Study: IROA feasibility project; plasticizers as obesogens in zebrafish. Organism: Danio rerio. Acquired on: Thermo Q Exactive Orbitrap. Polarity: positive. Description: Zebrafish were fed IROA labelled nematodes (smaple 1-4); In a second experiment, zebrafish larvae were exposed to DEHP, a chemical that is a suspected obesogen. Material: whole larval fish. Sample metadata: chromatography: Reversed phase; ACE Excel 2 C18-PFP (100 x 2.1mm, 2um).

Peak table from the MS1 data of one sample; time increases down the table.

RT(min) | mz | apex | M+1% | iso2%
8.12 | 166.086 | 4.3e4 | - | -
8.12 | 159.053 | 4.2e4 | - | -
8.12 | 174.110 | 2.5e5 | 6 | -
8.12 | 76.030 | 1.8e5 | - | -
8.12 | 176.126 | 1.4e5 | - | -
8.12 | 281.135 | 1.2e5 | 20 | -
8.12 | 108.536 | 1.0e5 | - | -
8.12 | 297.129 | 9.9e4 | 17 | -
8.12 | 99.014 | 8.8e4 | - | -
8.12 | 75.030 | 7.8e4 | - | -
8.12 | 163.063 | 7.2e4 | - | -
8.12 | 144.081 | 7.1e4 | - | -
8.12 | 147.100 | 5.9e4 | - | -
8.12 | 100.529 | 5.7e4 | - | -
8.12 | 341.157 | 5.3e4 | - | -
8.12 | 108.518 | 4.8e4 | - | -
8.12 | 100.533 | 4.4e4 | - | -
8.12 | 179.566 | 3.8e4 | - | -
8.13 | 199.987 | 2.8e5 | - | -
8.13 | 111.541 | 2.4e5 | - | -
8.13 | 183.141 | 2.3e5 | - | -
8.13 | 101.528 | 2.0e5 | - | -
8.13 | 152.108 | 1.9e5 | - | -
8.13 | 88.076 | 1.6e5 | - | -
8.13 | 230.138 | 1.6e5 | - | -
8.13 | 226.127 | 1.3e5 | - | -
8.13 | 171.089 | 1.2e5 | - | -
8.13 | 174.570 | 1.2e5 | - | -
8.13 | 113.036 | 7.3e4 | - | -
8.13 | 183.575 | 6.5e4 | - | -
8.13 | 312.085 | 6.2e4 | - | -
8.13 | 152.102 | 4.3e4 | - | -
8.13 | 99.506 | 3.9e4 | - | -
8.13 | 180.122 | 3.8e4 | - | -
8.13 | 353.111 | 3.6e4 | - | -
8.13 | 91.542 | 3.6e4 | - | -
8.13 | 229.130 | 6.5e4 | - | -
8.13 | 239.089 | 3.6e4 | - | -
8.14 | 81.014 | 3.6e4 | - | -
8.14 | 190.122 | 4.3e4 | - | -
8.14 | 199.095 | 3.9e4 | - | -
8.15 | 234.133 | 5.4e4 | - | -
8.15 | 269.171 | 4.2e4 | - | -
8.15 | 83.517 | 6.5e4 | - | -
8.15 | 73.532 | 6.4e4 | - | -
8.16 | 330.204 | 8.0e4 | 25 | -
8.16 | 90.507 | 6.6e4 | - | -
8.17 | 74.060 | 1.9e5 | - | -
8.17 | 283.115 | 1.8e5 | 13 | -
8.17 | 244.128 | 4.9e4 | - | -
8.18 | 309.130 | 9.1e4 | 18 | -
8.18 | 274.140 | 7.5e4 | - | -
8.18 | 102.061 | 6.7e4 | - | -
8.18 | 83.517 | 5.5e4 | - | -
8.18 | 256.129 | 2.8e5 | - | -
8.18 | 248.111 | 1.3e5 | 18 | -
8.18 | 266.121 | 3.7e4 | - | -
8.19 | 166.086 | 3.9e4 | - | -
8.19 | 83.037 | 6.5e4 | - | -
8.20 | 267.120 | 2.5e5 | 14 | -
8.20 | 102.008 | 5.4e4 | - | -
8.20 | 262.165 | 4.8e4 | - | -
8.20 | 283.094 | 4.3e4 | - | -
8.21 | 169.086 | 1.8e5 | 11 | -
8.21 | 245.137 | 5.1e4 | - | -
8.21 | 564.361 | 5.6e4 | 25 | -
8.21 | 234.133 | 3.8e4 | - | -
8.22 | 223.093 | 4.9e4 | - | -
8.22 | 278.159 | 4.7e4 | - | -
8.22 | 201.112 | 4.0e4 | - | -
8.22 | 211.094 | 2.2e5 | 10 | -
8.22 | 102.006 | 6.7e4 | - | -
8.22 | 83.517 | 5.3e4 | - | -
8.23 | 329.156 | 1.2e5 | 17 | -
8.23 | 79.520 | 3.9e4 | - | -
8.23 | 341.157 | 5.4e4 | - | -
8.23 | 182.160 | 5.2e4 | - | -
8.24 | 269.135 | 2.0e5 | 14 | -
8.24 | 90.550 | 6.8e4 | - | -
8.24 | 170.117 | 1.6e5 | 8 | -
8.24 | 188.127 | 1.1e5 | 11 | -
8.25 | 210.110 | 5.6e4 | - | -
8.25 | 129.091 | 4.7e4 | - | -
8.26 | 90.503 | 8.9e4 | - | -
8.26 | 253.104 | 4.4e4 | - | -
8.26 | 178.117 | 1.4e5 | - | -
8.26 | 242.149 | 1.3e5 | - | -
8.26 | 234.131 | 5.5e4 | - | -
8.26 | 172.096 | 5.4e4 | - | -
8.27 | 313.162 | 1.1e5 | 17 | -
8.27 | 299.089 | 8.0e4 | 11 | -
8.28 | 168.065 | 1.2e5 | 10 | -
8.28 | 295.114 | 1.1e5 | 18 | -
8.29 | 265.104 | 1.3e5 | 16 | -
8.29 | 297.130 | 5.1e4 | - | -
8.29 | 227.128 | 4.0e4 | - | -
8.30 | 89.507 | 1.8e5 | - | -
8.30 | 202.144 | 1.2e5 | - | -
8.30 | 77.999 | 5.2e4 | - | -
8.30 | 271.151 | 4.1e4 | - | -
8.31 | 83.517 | 6.1e4 | - | -
8.31 | 281.100 | 5.3e4 | - | -
8.32 | 83.037 | 6.7e4 | - | -
8.32 | 70.514 | 4.2e4 | - | -
8.33 | 231.153 | 7.7e4 | - | -
8.33 | 193.973 | 3.6e4 | - | -
8.34 | 230.150 | 5.7e4 | - | -
8.34 | 255.943 | 4.1e4 | - | -
8.35 | 287.088 | 8.4e4 | 11 | -
8.35 | 111.522 | 6.1e4 | - | -
8.35 | 231.123 | 5.5e4 | - | -
8.35 | 192.102 | 1.3e5 | 11 | -
8.35 | 213.111 | 4.7e4 | - | -
8.35 | 236.110 | 9.0e4 | - | -
8.35 | 184.106 | 5.2e4 | - | -
8.36 | 244.128 | 2.2e5 | - | -
8.36 | 313.162 | 1.1e5 | 14 | -
8.36 | 283.151 | 9.5e4 | - | -
8.36 | 90.549 | 9.1e4 | - | -
8.36 | 102.061 | 7.3e4 | - | -
8.36 | 137.132 | 1.5e5 | 10 | -
8.36 | 130.509 | 5.2e4 | - | -
8.37 | 102.006 | 6.9e4 | - | -
8.37 | 309.130 | 8.7e4 | 19 | -
8.37 | 94.521 | 4.5e4 | - | -
8.38 | 269.135 | 9.6e4 | 17 | -
8.38 | 83.037 | 6.7e4 | - | -
8.39 | 265.104 | 1.0e5 | 16 | -
8.39 | 151.112 | 6.5e4 | - | -
8.39 | 311.146 | 4.3e4 | - | -
8.39 | 209.115 | 1.3e5 | 12 | -
8.39 | 283.115 | 1.1e5 | 13 | -
8.39 | 169.122 | 7.4e4 | 21 | -
8.39 | 278.159 | 6.1e4 | - | -
8.39 | 299.089 | 5.6e4 | - | -
8.39 | 335.222 | 4.1e4 | 42 | -
8.39 | 143.070 | 3.7e4 | - | -
8.40 | 290.159 | 1.3e5 | 16 | -
8.40 | 318.191 | 3.6e4 | - | -
8.40 | 311.088 | 1.3e5 | 16 | -
8.40 | 73.532 | 7.3e4 | - | -
8.40 | 273.133 | 6.3e4 | - | -
8.40 | 197.070 | 5.0e4 | - | -
8.41 | 235.094 | 8.9e4 | 16 | -
8.41 | 83.517 | 6.6e4 | - | -
8.41 | 83.037 | 5.7e4 | - | -
8.42 | 187.097 | 5.5e4 | - | -
8.42 | 208.116 | 8.2e4 | - | -
8.42 | 191.089 | 4.1e4 | - | -
8.42 | 216.133 | 1.7e5 | - | -
8.42 | 220.116 | 1.4e5 | 14 | -
8.42 | 251.184 | 1.3e5 | 13 | -
8.43 | 228.133 | 2.4e5 | - | -
8.43 | 273.167 | 1.7e5 | 19 | -
8.43 | 180.080 | 4.7e4 | - | -
8.43 | 255.120 | 3.5e4 | - | -
8.44 | 287.089 | 1.2e5 | 13 | -
8.44 | 168.109 | 1.1e5 | 19 | -
8.44 | 90.521 | 9.6e4 | - | -
8.44 | 83.517 | 6.0e4 | - | -
8.44 | 181.122 | 5.4e4 | - | -
8.44 | 96.526 | 5.4e4 | - | -
8.44 | 150.127 | 5.2e4 | - | -
8.44 | 172.133 | 4.8e4 | - | -
8.44 | 99.044 | 3.9e4 | - | -
8.44 | 244.128 | 2.0e5 | - | -
8.44 | 232.123 | 1.0e5 | 21 | -
8.44 | 236.110 | 1.0e5 | - | -
8.44 | 297.130 | 5.5e4 | - | -
8.45 | 236.130 | 1.2e5 | - | -
8.45 | 199.107 | 5.9e4 | - | -
8.45 | 353.156 | 5.9e4 | 18 | -
8.46 | 82.022 | 1.7e5 | - | -
8.46 | 179.110 | 1.9e5 | 5 | -
8.46 | 109.101 | 7.9e4 | - | -
8.46 | 102.006 | 7.8e4 | - | -
8.46 | 341.157 | 4.0e4 | - | -
8.47 | 83.037 | 5.7e4 | - | -
8.47 | 70.514 | 4.7e4 | - | -
8.47 | 357.235 | 4.0e4 | 38 | -
8.47 | 102.509 | 3.8e4 | - | -
8.48 | 169.086 | 1.6e5 | 10 | -
8.49 | 90.507 | 5.6e4 | - | -
8.49 | 89.507 | 2.0e5 | - | -
8.49 | 387.198 | 4.4e4 | - | -
8.50 | 244.128 | 2.0e5 | - | -
8.50 | 236.110 | 8.8e4 | 18 | -
8.50 | 459.255 | 1.4e5 | - | -
8.50 | 170.034 | 1.3e5 | - | -
8.50 | 318.049 | 1.1e5 | - | -
8.50 | 141.532 | 9.5e4 | - | -
8.50 | 207.158 | 8.2e4 | - | -
8.50 | 148.039 | 6.3e4 | - | -
8.50 | 201.050 | 5.6e4 | - | -
8.50 | 527.113 | 4.7e4 | - | -
8.50 | 221.999 | 3.9e4 | - | -
8.51 | 313.070 | 2.9e5 | 13 | -
8.51 | 505.132 | 2.0e5 | 21 | -
8.51 | 153.018 | 1.9e5 | - | -
8.51 | 257.008 | 1.8e5 | 5 | -
8.51 | 130.024 | 1.5e5 | - | -
8.51 | 190.003 | 1.4e5 | - | -
8.51 | 385.219 | 1.3e5 | 19 | -
8.51 | 135.042 | 1.3e5 | - | -
8.51 | 129.509 | 8.2e4 | - | -
8.51 | 254.045 | 8.1e4 | - | -
8.51 | 278.060 | 7.7e4 | - | -
8.51 | 229.141 | 6.9e4 | - | -
8.51 | 331.079 | 4.8e4 | - | -
8.51 | 354.095 | 4.2e4 | - | -
8.51 | 305.030 | 2.1e5 | - | -
8.51 | 126.505 | 1.7e5 | - | -
8.51 | 405.081 | 1.4e5 | - | -
8.51 | 489.169 | 1.2e5 | 26 | -
8.51 | 285.521 | 1.1e5 | 21 | -
8.51 | 738.225 | 9.5e4 | 32 | -
8.51 | 197.509 | 9.4e4 | 41 | -
8.51 | 272.053 | 8.0e4 | - | -
8.51 | 107.013 | 6.8e4 | - | -
8.51 | 70.028 | 5.4e4 | - | -
8.51 | 157.061 | 4.7e4 | - | -
8.51 | 114.018 | 4.3e4 | - | -
8.51 | 217.997 | 4.2e4 | - | -
8.51 | 363.237 | 4.1e4 | - | -
8.51 | 228.990 | 1.4e5 | - | -
8.51 | 125.023 | 1.3e5 | - | -
8.51 | 158.526 | 1.2e5 | - | -
8.51 | 117.500 | 1.0e5 | - | -
8.51 | 140.010 | 9.8e4 | - | -
8.51 | 136.531 | 8.0e4 | - | -
8.51 | 108.494 | 6.0e4 | - | -
8.51 | 276.951 | 5.5e4 | - | -
8.51 | 329.043 | 4.7e4 | - | -
8.51 | 121.019 | 4.6e4 | - | -
8.51 | 511.152 | 4.6e4 | - | -
8.51 | 113.528 | 4.4e4 | - | -
8.51 | 128.028 | 4.1e4 | - | -
8.51 | 108.536 | 4.0e4 | - | -
8.51 | 298.035 | 3.7e4 | - | -
8.51 | 135.511 | 3.7e4 | - | -
8.51 | 104.523 | 3.6e4 | - | -
8.52 | 292.174 | 7.9e4 | - | -
8.52 | 231.028 | 7.0e4 | - | -
8.52 | 169.049 | 4.1e4 | - | -
8.52 | 260.149 | 4.5e4 | - | -
8.53 | 306.190 | 2.1e5 | 15 | -
8.53 | 278.159 | 1.5e5 | 14 | -
8.53 | 125.096 | 4.8e4 | - | -
8.53 | 115.075 | 1.4e5 | 9 | -
8.53 | 329.156 | 9.2e4 | 14 | -
8.53 | 90.506 | 6.5e4 | - | -
8.53 | 143.106 | 6.1e4 | - | -
8.53 | 97.065 | 3.8e4 | - | -
8.53 | 143.070 | 3.6e4 | - | -
8.53 | 211.095 | 3.7e4 | - | -
8.54 | 102.062 | 7.0e4 | - | -
8.54 | 299.089 | 7.9e4 | - | -
8.55 | 285.130 | 1.3e5 | 16 | -
8.55 | 90.506 | 5.6e4 | - | -
8.56 | 130.509 | 4.8e4 | - | -
8.56 | 253.104 | 4.4e4 | - | -
8.56 | 379.247 | 3.7e4 | - | -
8.56 | 97.534 | 5.4e4 | - | -
8.56 | 136.544 | 1.3e5 | - | -
8.57 | 175.096 | 1.9e5 | 8 | -
8.57 | 90.507 | 5.8e4 | - | -
8.57 | 139.075 | 5.5e4 | - | -
8.57 | 254.069 | 4.0e4 | - | -
8.57 | 353.155 | 3.6e4 | - | -
8.57 | 148.052 | 3.0e5 | - | -
8.57 | 129.091 | 5.4e4 | - | -
8.57 | 148.554 | 3.7e4 | - | -
8.58 | 156.042 | 1.8e5 | 6 | -
8.58 | 213.112 | 1.0e5 | 13 | -
8.58 | 235.094 | 9.0e4 | 15 | -
8.58 | 90.521 | 8.2e4 | - | -
8.58 | 82.019 | 3.8e4 | - | -
8.59 | 83.517 | 6.4e4 | - | -
8.59 | 269.135 | 5.8e4 | - | -
8.59 | 258.169 | 4.2e4 | - | -
8.60 | 82.022 | 1.8e5 | - | -
8.60 | 89.507 | 1.9e5 | - | -
8.60 | 73.532 | 6.5e4 | - | -
8.60 | 290.159 | 5.0e4 | - | -
8.61 | 313.162 | 2.0e5 | 17 | -
8.61 | 295.114 | 1.3e5 | 16 | -
8.61 | 311.088 | 4.6e4 | - | -
8.61 | 225.111 | 4.0e4 | - | -
8.62 | 89.507 | 2.0e5 | - | -
8.62 | 90.507 | 6.5e4 | - | -
8.62 | 83.517 | 7.1e4 | - | -
8.62 | 265.104 | 6.4e4 | 20 | -
8.63 | 120.044 | 5.6e4 | - | -
8.63 | 138.055 | 4.7e4 | - | -
8.64 | 222.134 | 3.9e4 | - | -
8.64 | 168.110 | 3.7e4 | - | -
8.65 | 363.237 | 6.2e4 | - | -
8.65 | 93.024 | 4.1e4 | - | -
8.65 | 190.071 | 1.7e5 | - | -
8.66 | 287.088 | 8.2e4 | - | -
8.66 | 200.101 | 6.5e4 | - | -
8.66 | 181.122 | 5.4e4 | - | -
8.66 | 355.172 | 5.3e4 | - | -
8.67 | 89.507 | 1.8e5 | - | -
8.67 | 294.190 | 4.9e4 | - | -
8.67 | 167.055 | 2.2e5 | - | -
8.67 | 341.157 | 1.0e5 | 17 | -
8.67 | 149.045 | 2.9e5 | - | -
8.68 | 89.507 | 1.9e5 | - | -
8.68 | 144.031 | 4.3e4 | - | -
8.69 | 349.115 | 8.1e4 | 23 | -
8.69 | 83.517 | 6.9e4 | - | -
8.69 | 324.200 | 4.9e4 | - | -
8.70 | 345.131 | 6.6e4 | - | -
8.70 | 306.190 | 4.3e4 | - | -
8.70 | 283.115 | 2.3e5 | 14 | -
8.70 | 115.075 | 1.0e5 | - | -
8.70 | 278.159 | 9.9e4 | - | -
8.70 | 271.152 | 7.1e4 | - | -
8.70 | 299.090 | 6.9e4 | - | -
8.71 | 73.532 | 6.2e4 | - | -
8.71 | 297.130 | 5.2e4 | - | -
8.71 | 70.514 | 4.4e4 | - | -
8.71 | 212.140 | 1.2e5 | - | -
8.71 | 90.507 | 5.9e4 | - | -
8.71 | 153.050 | 5.3e4 | - | -
8.71 | 164.558 | 4.1e4 | - | -
8.72 | 102.061 | 7.3e4 | - | -
8.72 | 90.507 | 6.4e4 | - | -
8.72 | 201.096 | 5.1e4 | - | -
8.73 | 363.237 | 1.8e5 | 22 | -
8.73 | 181.099 | 1.1e5 | 29 | -
8.73 | 73.532 | 5.6e4 | - | -
8.73 | 140.055 | 5.2e4 | - | -
8.73 | 221.609 | 4.8e4 | - | -
8.73 | 361.190 | 4.1e4 | 28 | -
8.73 | 385.219 | 3.6e4 | - | -
8.73 | 285.130 | 9.1e4 | 15 | -
8.73 | 236.149 | 3.7e4 | - | -
8.74 | 241.105 | 1.1e5 | - | -
8.74 | 113.059 | 6.6e4 | - | -
8.74 | 249.109 | 3.9e4 | - | -
8.74 | 219.122 | 3.8e4 | - | -
8.74 | 311.146 | 8.0e4 | - | -
8.74 | 245.137 | 4.5e4 | - | -
8.74 | 169.086 | 1.4e5 | 9 | -
8.74 | 83.517 | 6.9e4 | - | -
8.74 | 109.065 | 4.3e4 | - | -
8.75 | 155.070 | 6.7e4 | - | -
8.76 | 73.532 | 8.0e4 | - | -
8.76 | 147.044 | 5.2e4 | - | -
8.77 | 70.514 | 4.2e4 | - | -
8.77 | 153.091 | 7.1e4 | - | -
8.77 | 89.507 | 1.9e5 | - | -
8.77 | 341.157 | 6.9e4 | 17 | -
8.77 | 193.083 | 5.5e4 | - | -
8.78 | 208.096 | 2.0e5 | 12 | -
8.78 | 97.991 | 1.5e5 | - | -
8.78 | 171.101 | 1.3e5 | 14 | -
8.78 | 121.557 | 1.3e5 | - | -
8.78 | 111.080 | 8.7e4 | - | -
8.78 | 291.120 | 4.5e4 | 13 | -
8.78 | 201.089 | 8.2e4 | - | -
8.78 | 188.128 | 6.9e4 | - | -
8.78 | 209.194 | 4.9e4 | - | -
8.78 | 77.999 | 4.9e4 | - | -
8.79 | 89.060 | 3.0e5 | 5 | -
8.79 | 142.123 | 8.0e4 | - | -
8.79 | 145.122 | 4.1e4 | - | -
8.79 | 142.070 | 2.3e5 | - | -
8.79 | 194.175 | 1.6e5 | 12 | -
8.79 | 90.507 | 6.6e4 | - | -
8.79 | 247.085 | 5.6e4 | - | -
8.79 | 130.086 | 5.6e4 | - | -
8.79 | 108.536 | 4.1e4 | - | -
8.79 | 142.572 | 4.1e4 | - | -
8.79 | 130.562 | 2.4e5 | - | -
8.79 | 101.096 | 6.8e4 | - | -
8.79 | 131.064 | 3.7e4 | - | -
8.80 | 73.532 | 6.4e4 | - | -
8.80 | 325.161 | 4.4e4 | - | -
8.80 | 277.104 | 6.1e4 | - | -
8.80 | 255.121 | 4.6e4 | - | -
8.80 | 131.533 | 4.2e4 | - | -
8.80 | 124.544 | 3.7e4 | - | -
8.81 | 102.005 | 4.3e4 | - | -
8.81 | 70.514 | 4.2e4 | - | -
8.81 | 90.507 | 5.7e4 | - | -
8.81 | 89.507 | 1.9e5 | - | -
8.81 | 217.133 | 7.1e4 | 18 | -
8.81 | 123.040 | 5.3e4 | - | -
8.82 | 90.503 | 9.0e4 | - | -
8.82 | 341.193 | 5.0e4 | - | -
8.83 | 109.022 | 9.7e4 | - | -
8.84 | 168.016 | 9.8e4 | - | -
8.84 | 324.200 | 6.9e4 | 19 | -
8.84 | 345.130 | 6.5e4 | 20 | -
8.84 | 313.162 | 1.6e5 | 15 | -
8.84 | 212.101 | 1.2e5 | - | -
8.84 | 206.081 | 4.1e4 | - | -
